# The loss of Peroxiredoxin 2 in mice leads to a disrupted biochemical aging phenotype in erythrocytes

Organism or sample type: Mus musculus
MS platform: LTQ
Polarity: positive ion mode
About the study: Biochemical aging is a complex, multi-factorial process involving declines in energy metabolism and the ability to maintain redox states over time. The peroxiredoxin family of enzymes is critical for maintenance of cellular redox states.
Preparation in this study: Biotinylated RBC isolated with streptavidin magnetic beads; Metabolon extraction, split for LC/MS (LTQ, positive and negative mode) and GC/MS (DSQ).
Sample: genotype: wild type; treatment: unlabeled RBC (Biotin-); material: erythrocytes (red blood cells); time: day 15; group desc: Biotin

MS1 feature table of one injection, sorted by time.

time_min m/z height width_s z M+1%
5.66 485.4 1.6e4 3 - -
5.66 616.2 1.2e4 4 - -
5.66 693.8 1.1e4 4 - -
5.66 329.4 7.8e4 3 - -
5.66 477.6 6.8e4 2 - -
5.66 501.8 4.8e4 3 - -
5.66 306.3 4.8e4 2 - -
5.66 350.2 4.1e4 2 - -
5.66 737.7 3.6e4 5 - -
5.66 744.5 3.0e4 6 - -
5.66 403.4 3.0e4 4 - -
5.66 650.5 2.6e4 3 - -
5.66 679.5 2.4e4 5 - -
5.66 715.9 2.3e4 2 - -
5.66 225.2 2.3e4 5 - -
5.66 285.2 2.1e4 4 - -
5.66 430.2 1.7e4 5 - -
5.66 137.2 1.6e4 2 - -
5.66 750.6 1.5e4 8 - -
5.67 335.4 4.9e4 2 - -
5.67 442.3 4.7e4 9 - -
5.67 172.3 3.9e4 4 - -
5.67 636.4 3.4e4 2 - -
5.67 245.2 2.9e4 3 - -
5.67 875.7 2.9e4 8 1 82
5.67 746.0 2.7e4 3 - -
5.67 479.2 2.6e4 8 - -
5.67 678.4 2.5e4 4 - -
5.67 510.3 2.4e4 11 - -
5.67 318.3 2.4e4 4 - -
5.67 312.5 2.3e4 3 - -
5.67 422.2 2.1e4 4 - -
5.67 262.2 2.1e4 3 - -
5.67 662.8 2.1e4 2 - -
5.67 702.7 2.1e4 3 - -
5.67 502.4 2.1e4 5 - -
5.67 514.2 1.5e4 4 - -
5.67 416.3 1.5e4 2 - -
5.67 265.2 1.5e4 2 - -
5.67 235.2 1.5e4 6 - -
5.67 776.6 1.5e4 2 - -
5.67 277.2 1.3e4 7 - -
5.67 200.2 5.4e4 17 - -
5.67 435.8 5.0e4 4 - -
5.67 378.5 4.9e4 2 - -
5.67 392.2 4.7e4 6 - -
5.67 492.3 4.2e4 2 - -
5.67 740.1 3.3e4 4 - -
5.67 748.1 3.2e4 4 - -
5.67 737.3 3.2e4 2 - -
5.67 852.8 3.1e4 2 - -
5.67 372.3 3.0e4 3 - -
5.67 874.5 2.8e4 3 - -
5.67 337.4 2.8e4 3 - -
5.67 914.0 2.7e4 2 - -
5.67 493.3 2.7e4 5 - -
5.67 347.5 2.6e4 4 - -
5.67 850.8 2.5e4 7 - -
5.67 328.4 2.3e4 3 - -
5.67 542.3 2.3e4 4 - -
5.67 374.3 2.2e4 6 - -
5.67 322.2 2.2e4 2 - -
5.67 231.2 2.1e4 3 - -
5.67 866.4 2.0e4 2 - -
5.67 524.0 1.7e4 2 - -
5.67 869.9 1.7e4 4 - -
5.67 261.2 1.6e4 5 - -
5.67 718.0 1.4e4 3 - -
5.67 606.3 1.3e4 6 - -
5.67 577.5 1.2e4 5 - -
5.67 236.2 1.2e4 7 - -
5.67 290.3 1.1e4 2 - -
5.68 811.3 5.9e4 2 - -
5.68 768.6 4.8e4 4 1 50
5.68 336.6 4.5e4 3 - -
5.68 304.3 3.7e4 3 - -
5.68 760.7 3.6e4 5 1 53
5.68 877.5 3.2e4 4 1 74
5.68 490.3 2.7e4 3 - -
5.68 485.9 2.7e4 5 - -
5.68 373.4 2.4e4 6 - -
5.68 358.2 2.3e4 4 - -
5.68 251.2 2.3e4 6 - -
5.68 558.4 2.3e4 4 - -
5.68 664.3 2.2e4 3 - -
5.68 371.4 2.2e4 4 - -
5.68 543.5 1.9e4 7 - -
5.68 745.6 1.7e4 6 - -
5.68 610.2 1.6e4 5 - -
5.68 742.9 1.5e4 5 - -
5.68 247.2 1.3e4 6 - -
5.68 909.8 1.3e4 4 - -
5.68 253.2 1.2e4 6 - -
5.69 794.6 7.7e4 4 - -
5.69 743.9 5.2e4 3 - -
5.69 722.6 3.7e4 3 - -
5.69 390.5 2.9e4 3 - -
5.69 879.8 2.9e4 4 - -
5.69 495.4 2.8e4 2 - -
5.69 859.5 2.7e4 5 - -
